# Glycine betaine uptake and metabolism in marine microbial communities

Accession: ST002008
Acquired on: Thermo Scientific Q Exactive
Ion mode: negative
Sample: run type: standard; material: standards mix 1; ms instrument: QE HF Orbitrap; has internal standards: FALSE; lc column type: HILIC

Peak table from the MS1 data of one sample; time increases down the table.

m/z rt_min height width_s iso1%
170.8325 7.75 5.2e5 12 -
167.8360 7.75 4.5e5 12 -
168.8354 7.75 3.4e5 13 -
171.8306 7.75 2.9e5 13 -
346.8719 7.75 2.8e5 16 -
92.9268 7.75 2.6e5 8 -
208.9343 7.75 1.9e5 10 -
123.9010 7.77 3.1e5 32 -
172.8297 7.77 3.0e5 13 -
98.9656 7.77 2.2e5 16 -
94.9238 7.77 1.8e5 8 -
96.9686 7.78 4.6e5 14 -
193.0501 7.78 1.3e5 26 -
169.8332 7.80 5.8e5 12 -
120.0556 7.80 4.4e5 5 -
118.0400 7.80 3.2e5 7 -
257.9391 7.80 2.2e5 5 -
136.0506 7.80 1.9e5 4 -
239.1066 7.80 8.9e4 6 -
114.9351 7.84 4.6e5 5 -
138.0187 7.84 1.3e5 16 -
132.8992 7.84 1.3e5 13 -
87.0076 7.84 1.1e5 14 -
60.9785 7.86 2.5e5 29 -
63.9994 7.86 1.8e5 17 -
178.0714 7.87 3.9e5 17 -
111.0189 7.87 1.0e5 5 -
112.9979 7.89 1.6e5 8 -
311.1691 7.89 1.1e5 8 -
82.0398 7.90 8.5e5 4 -
145.0510 7.90 7.4e5 5 -
91.0290 7.90 6.3e5 5 -
92.0242 7.90 5.0e5 4 -
121.0509 7.90 4.5e5 4 -
82.0286 7.90 4.1e5 5 -
114.9350 7.90 3.7e5 4 -
171.0668 7.90 3.6e5 4 -
81.0446 7.90 3.5e5 4 -
157.0511 7.90 3.1e5 15 -
150.0664 7.90 3.1e5 21 -
123.0553 7.90 2.8e5 13 -
131.0353 7.90 2.6e5 5 -
95.0239 7.90 1.8e5 10 -
146.0714 7.90 1.7e5 10 -
112.9845 7.90 1.4e5 35 -
208.0612 7.90 1.2e5 5 -
155.5094 7.95 1.5e5 7 -
117.9276 7.95 1.1e5 14 -
114.9351 7.97 4.3e5 8 -
116.0706 7.97 3.7e5 12 -
137.9396 7.97 1.1e5 15 -
145.0510 8.01 3.8e5 13 -
61.0030 8.01 3.5e5 11 -
164.0345 8.01 3.5e5 32 -
132.0557 8.03 6.5e5 6 -
105.0446 8.03 2.7e5 16 -
163.0617 8.03 2.0e5 15 -
227.8649 8.03 1.9e5 24 -
99.0188 8.03 1.8e5 25 -
107.0240 8.03 1.8e5 8 -
112.9981 8.03 1.5e5 42 -
115.0389 8.03 9.0e4 24 -
109.0396 8.04 8.6e5 14 -
91.0290 8.04 5.8e5 5 -
82.0398 8.04 5.4e5 5 -
92.0242 8.04 3.3e5 6 -
134.0350 8.04 3.3e5 16 -
133.0510 8.04 2.3e5 15 -
186.0779 8.04 2.0e5 8 -
122.0348 8.04 1.9e5 8 -
138.0662 8.04 1.5e5 8 -
97.0395 8.04 1.3e5 13 -
154.0865 8.04 8.8e4 7 -
87.0188 8.06 1.0e5 9 -
61.0269 8.09 3.4e5 28 -
61.0046 8.09 2.0e5 8 -
560.8753 8.09 1.1e5 18 -
146.0239 8.09 1.0e5 8 -
114.9350 8.10 3.6e5 6 -
114.0185 8.10 1.8e5 28 -
88.0028 8.13 1.3e5 28 -
169.0975 8.15 1.5e5 13 -
72.0079 8.15 1.3e5 11 -
141.0004 8.16 1.2e5 29 -
208.0612 8.16 1.1e5 13 -
63.9994 8.18 1.8e5 6 -
129.0911 8.18 1.6e5 35 -
242.0908 8.18 1.1e5 14 -
130.0401 8.19 2.9e5 8 -
121.0509 8.19 2.7e5 10 -
61.0047 8.19 1.9e5 6 -
80.9156 8.19 1.3e5 6 -
188.0923 8.19 1.1e5 7 -
239.1399 8.21 1.5e5 27 -
60.9788 8.22 2.4e5 7 -
202.1080 8.22 1.1e5 19 -
114.9351 8.24 4.1e5 8 -
120.0444 8.24 1.6e5 15 -
117.0183 8.24 1.0e5 6 -
264.1090 8.27 7.0e5 12 -
60.8695 8.27 6.8e5 16 -
187.0968 8.27 8.4e4 9 -
154.0865 8.30 8.7e4 8 -
114.9350 8.34 5.1e5 4 -
105.0446 8.34 1.5e5 21 -
61.0100 8.36 1.8e5 14 -
144.9746 8.36 9.2e4 9 -
137.9395 8.36 8.3e4 5 -
133.0510 8.37 9.3e4 8 -
60.8695 8.39 7.1e5 7 -
60.9781 8.39 2.2e5 10 -
227.8632 8.39 2.1e5 34 -
61.0066 8.39 1.6e5 27 -
114.9351 8.40 4.4e5 5 -
107.0433 8.42 1.2e5 6 -
130.0400 8.42 1.1e5 8 -
95.0240 8.42 1.1e5 7 -
228.9317 8.43 1.3e5 23 -
154.0500 8.43 1.1e5 13 -
61.9984 8.45 2.0e5 10 -
560.8762 8.45 1.8e5 11 -
60.9791 8.46 6.2e5 5 -
114.9350 8.48 3.6e5 6 -
136.0395 8.49 4.0e5 13 -
117.9276 8.49 1.4e5 42 -
193.0501 8.49 7.9e4 5 -
180.9573 8.52 1.4e5 5 -
214.0802 8.54 1.8e5 15 -
107.0352 8.56 7.2e5 9 -
87.0076 8.56 1.7e5 6 -
175.0617 8.56 1.1e5 9 -
60.8695 8.57 6.3e5 15 -
122.9665 8.57 1.4e5 13 -
187.0969 8.59 1.0e5 11 -
270.0177 8.60 1.6e5 15 -
118.0399 8.60 1.6e5 5 -
157.0511 8.60 1.3e5 12 -
154.9465 8.62 2.0e5 50 -
239.1400 8.62 1.2e5 12 -
60.9783 8.63 2.3e5 15 -
162.9593 8.63 1.7e5 29 -
89.0232 8.63 1.1e5 15 -
150.0664 8.63 9.6e4 7 -
80.0105 8.65 1.7e5 107 -
159.0665 8.65 1.3e5 16 -
123.0554 8.65 1.1e5 6 -
102.0549 8.66 4.6e5 16 -
114.9351 8.66 4.1e5 8 -
72.0079 8.66 1.7e5 10 -
560.8767 8.66 1.7e5 5 -
61.0273 8.69 3.2e5 9 -
63.9995 8.69 1.9e5 16 -
61.0172 8.71 9.1e5 10 -
337.0785 8.71 2.0e5 16 -
227.8640 8.72 2.2e5 7 -
146.0526 8.74 1.9e5 11 -
157.0116 8.74 1.3e5 11 -
141.0005 8.74 1.0e5 26 -
214.0804 8.75 1.8e5 13 -
309.0387 8.75 1.2e5 11 -
315.0854 8.75 1.0e5 9 -
275.1040 8.77 1.5e5 15 -
78.9176 8.78 1.1e5 17 -
315.0966 8.80 4.1e5 20 -
128.0343 8.80 2.8e5 23 -
60.8695 8.81 6.5e5 6 -
177.0333 8.84 8.5e5 21 -
259.0397 8.84 1.2e5 7 -
243.0445 8.84 1.1e5 13 -
295.1199 8.84 1.1e5 15 -
61.0368 8.86 1.3e5 6 -
562.8737 8.86 1.0e5 7 -
193.0499 8.86 9.5e4 5 -
60.8695 8.87 5.6e5 10 -
339.9044 8.87 4.1e5 94 -
192.0443 8.87 3.2e5 26 -
143.0453 8.87 2.0e5 15 -
181.0612 8.87 2.0e5 20 -
180.9574 8.90 1.1e5 19 -
115.0390 8.90 8.4e4 5 -
109.0396 8.92 8.9e5 6 -
145.0510 8.92 5.3e5 4 -
92.0242 8.92 4.7e5 4 -
65.0133 8.92 4.6e5 4 -
82.0398 8.92 4.5e5 11 -
194.9053 8.92 3.4e5 51 -
150.0663 8.92 2.9e5 5 -
157.0511 8.92 2.8e5 9 -
148.0507 8.92 2.8e5 11 -
105.0446 8.92 2.6e5 5 -
163.0617 8.92 2.5e5 17 -
138.0662 8.92 2.3e5 4 -
175.0617 8.92 1.8e5 21 -
162.0665 8.92 1.8e5 7 -
159.0667 8.92 1.7e5 15 -
124.0506 8.92 1.6e5 10 -
117.9276 8.94 1.8e5 12 -
96.9686 8.94 1.1e5 23 -
560.8759 8.95 1.7e5 60 -
111.0189 8.95 1.1e5 9 -
60.9787 8.97 2.0e5 30 -
87.0188 8.97 1.1e5 7 -
132.0557 8.98 7.9e5 5 -
120.0556 8.98 3.7e5 5 -
121.0509 8.98 3.5e5 10 -
118.0399 8.98 2.2e5 3 -
213.0732 8.98 1.5e5 13 -
107.0239 9.00 1.5e5 11 -
162.9592 9.00 1.4e5 10 -
138.0187 9.00 1.3e5 58 -
188.9386 9.00 8.5e4 7 -
140.9647 9.00 8.1e4 7 -
89.0232 9.01 1.1e5 15 -
114.9351 9.03 4.1e5 15 -
227.8606 9.09 2.2e5 58 -
130.0401 9.11 2.8e5 8 -
131.0353 9.11 2.1e5 19 -
107.0433 9.11 2.1e5 11 -
157.0511 9.11 1.8e5 11 -
107.0239 9.11 1.4e5 10 -
88.0028 9.11 1.4e5 24 -
256.2364 9.11 1.1e5 27 -
202.0482 9.12 3.6e5 16 -
68.0130 9.12 3.4e5 33 -
136.0506 9.12 3.1e5 11 -
133.0510 9.12 2.8e5 11 -
163.0617 9.12 2.2e5 11 -
147.0666 9.12 2.0e5 7 -
99.0188 9.12 2.0e5 13 -
111.0553 9.12 1.7e5 25 -
95.0239 9.12 1.7e5 13 -
74.0235 9.12 1.7e5 17 -
61.0269 9.16 2.6e5 62 -
293.0497 9.16 2.1e5 8 -
81.0446 9.16 2.0e5 34 -
220.0072 9.16 1.9e5 13 -
157.0114 9.16 1.3e5 37 -
242.0409 9.16 1.3e5 13 -
110.0348 9.16 1.2e5 7 -
60.9566 9.19 3.1e5 40 -
112.9845 9.19 1.3e5 35 -
161.0450 9.19 7.7e4 8 -
114.0185 9.20 1.5e5 20 -
61.0269 9.22 3.0e5 31 -
227.8648 9.22 1.8e5 19 -
89.0232 9.24 1.3e5 6 -
187.0970 9.24 8.9e4 7 -
116.0342 9.24 8.5e4 9 -
99.0189 9.25 1.1e5 22 -
213.0728 9.27 1.6e5 13 -
154.9466 9.29 1.1e5 10 -
140.9646 9.32 1.2e5 16 -
180.9574 9.33 1.4e5 9 -
105.9348 9.33 1.3e5 14 -
72.0079 9.35 1.3e5 30 -
87.0188 9.36 1.4e5 19 -
114.9351 9.38 3.2e5 12 -
186.0781 9.38 1.5e5 7 -
141.0005 9.38 9.7e4 13 -
60.9737 9.39 2.4e5 19 -
117.0183 9.39 1.1e5 13 -
427.5482 9.41 2.0e5 23 -
130.0400 9.41 1.9e5 23 -
161.0450 9.41 1.0e5 9 -
166.0339 9.41 1.0e5 7 -
189.0773 9.41 9.1e4 8 -
88.0028 9.44 1.5e5 14 -
85.0284 9.44 1.2e5 8 -
257.3721 9.46 6.6e5 18 25
61.0030 9.46 2.7e5 11 -
187.0970 9.46 9.8e4 8 -
186.0201 9.47 1.8e5 15 -
96.9687 9.49 1.7e5 23 -
856.1082 9.49 1.4e5 12 -
338.0042 9.49 9.4e4 9 -
344.0355 9.50 4.9e5 19 -
834.1347 9.52 7.1e5 17 -
138.0187 9.52 9.5e4 6 -
136.0506 9.53 2.4e5 23 -
186.0779 9.53 1.8e5 5 -
111.0552 9.53 1.4e5 6 -
180.9575 9.55 1.2e5 5 -
344.5372 9.56 1.7e5 17 -
61.0101 9.56 1.6e5 7 -
166.0339 9.56 9.9e4 8 -
417.5652 9.58 2.2e5 9 -
835.1376 9.58 2.1e5 19 -
157.0511 9.58 1.9e5 20 -
117.9276 9.59 1.5e5 25 -
393.5358 9.59 1.3e5 7 -
173.0823 9.61 1.3e5 10 -
105.9348 9.61 1.1e5 9 -
61.0165 9.62 8.6e5 5 -
60.8695 9.62 4.9e5 9 -
61.0040 9.62 2.7e5 16 -
161.0450 9.62 9.8e4 7 -
60.9789 9.64 4.3e5 17 -
114.9351 9.64 2.9e5 19 -
60.9792 9.64 1.8e5 11 -
100.0393 9.64 1.7e5 24 -
421.5486 9.64 1.7e5 30 -
72.0079 9.64 1.2e5 9 -
125.8989 9.64 9.7e4 7 -
145.0510 9.65 4.6e5 11 -
134.0461 9.65 1.3e5 7 -
107.0240 9.65 1.2e5 5 -
122.0349 9.65 1.1e5 6 -
76.9902 9.65 9.2e4 9 -
188.1115 9.67 6.6e5 12 -
87.0188 9.67 1.4e5 26 -
411.5648 9.67 1.4e5 26 -
80.9156 9.67 1.2e5 31 -
157.0117 9.67 7.6e4 6 -
227.0885 9.68 1.2e5 14 -
209.0904 9.70 4.9e5 15 -
60.9566 9.70 3.2e5 28 -
131.0354 9.70 2.5e5 14 -
199.1700 9.70 1.2e5 10 -
145.0974 9.71 9.5e4 5 -
74.0235 9.73 1.5e5 20 -
213.0729 9.74 1.5e5 19 -
255.0323 9.76 3.8e5 23 32
129.0911 9.76 1.3e5 30 -
87.0076 9.78 1.5e5 94 -
61.0430 9.78 1.2e5 18 -
256.2364 9.79 1.3e5 21 -
822.1349 9.81 5.6e5 20 34
253.3722 9.81 4.4e5 6 -
65.0134 9.81 3.6e5 6 -
99.0188 9.81 1.2e5 6 -
101.0233 9.81 9.1e4 5 -
249.9702 9.82 6.6e5 4 -
131.0353 9.82 5.9e5 6 -
133.0509 9.82 5.7e5 6 -
148.0506 9.82 5.2e5 4 -
136.0506 9.82 5.1e5 4 -
134.0350 9.82 4.8e5 13 -
122.0346 9.82 4.8e5 3 -
175.0617 9.82 3.7e5 4 -
96.9589 9.82 3.2e5 6 -
159.0667 9.82 2.9e5 13 -
560.8769 9.82 2.8e5 6 -
162.0666 9.82 2.8e5 5 -
189.0772 9.82 2.7e5 5 -
95.0239 9.82 2.6e5 12 -
134.0463 9.82 2.5e5 5 -
177.0775 9.82 2.3e5 5 -
124.0506 9.82 2.3e5 5 -
112.9981 9.82 1.8e5 27 -
88.0028 9.82 1.6e5 39 -
157.0115 9.82 1.3e5 10 -
72.0079 9.84 1.5e5 10 -
92.0242 9.95 3.3e5 8 -
107.0239 9.95 2.6e5 8 -
111.0553 9.95 1.6e5 12 -
76.9902 9.95 1.3e5 9 -
109.0396 9.96 9.0e5 7 -
61.0174 9.96 7.6e5 17 -
145.0511 9.96 5.6e5 7 -
91.0290 9.96 5.5e5 5 -
130.0400 9.96 3.8e5 10 -
95.9790 9.96 3.1e5 104 -
123.0553 9.96 2.0e5 16 -
186.0779 9.96 2.0e5 15 -
180.9574 9.96 1.9e5 19 -
117.0183 9.96 1.2e5 8 -
121.0399 9.96 1.2e5 7 -
60.8695 9.98 6.8e5 10 -
118.0400 9.98 2.4e5 16 -
96.9686 9.99 1.2e5 18 -
227.8625 10.01 2.3e5 46 -
246.9299 10.01 1.7e5 16 -
156.9423 10.01 1.2e5 10 -
172.9573 10.02 4.3e5 33 -
227.8593 10.02 2.0e5 12 -
147.0291 10.02 1.3e5 17 -
138.0187 10.02 1.3e5 84 -
60.9788 10.04 2.6e5 15 -
140.9646 10.05 1.8e5 10 -
162.9593 10.05 1.6e5 13 -
154.9465 10.05 1.6e5 53 -
61.0165 10.10 8.3e5 8 -
61.0269 10.10 3.0e5 18 -
114.9351 10.10 2.8e5 22 -
132.9833 10.13 1.2e5 8 -
100.9845 10.16 3.2e5 9 -
72.0079 10.16 1.7e5 27 -
96.9686 10.18 1.2e5 15 -
91.0290 10.20 8.1e5 3 -
145.0510 10.20 7.4e5 6 -
92.0242 10.20 4.9e5 7 -
134.0350 10.20 4.2e5 5 -
120.0556 10.20 4.1e5 5 -
105.0446 10.20 4.0e5 6 -
163.0617 10.20 3.8e5 8 -
136.0507 10.20 3.5e5 6 -
150.0664 10.20 3.4e5 4 -
86.0236 10.20 3.4e5 8 -
159.0667 10.20 3.1e5 8 -
124.0506 10.20 2.8e5 13 -
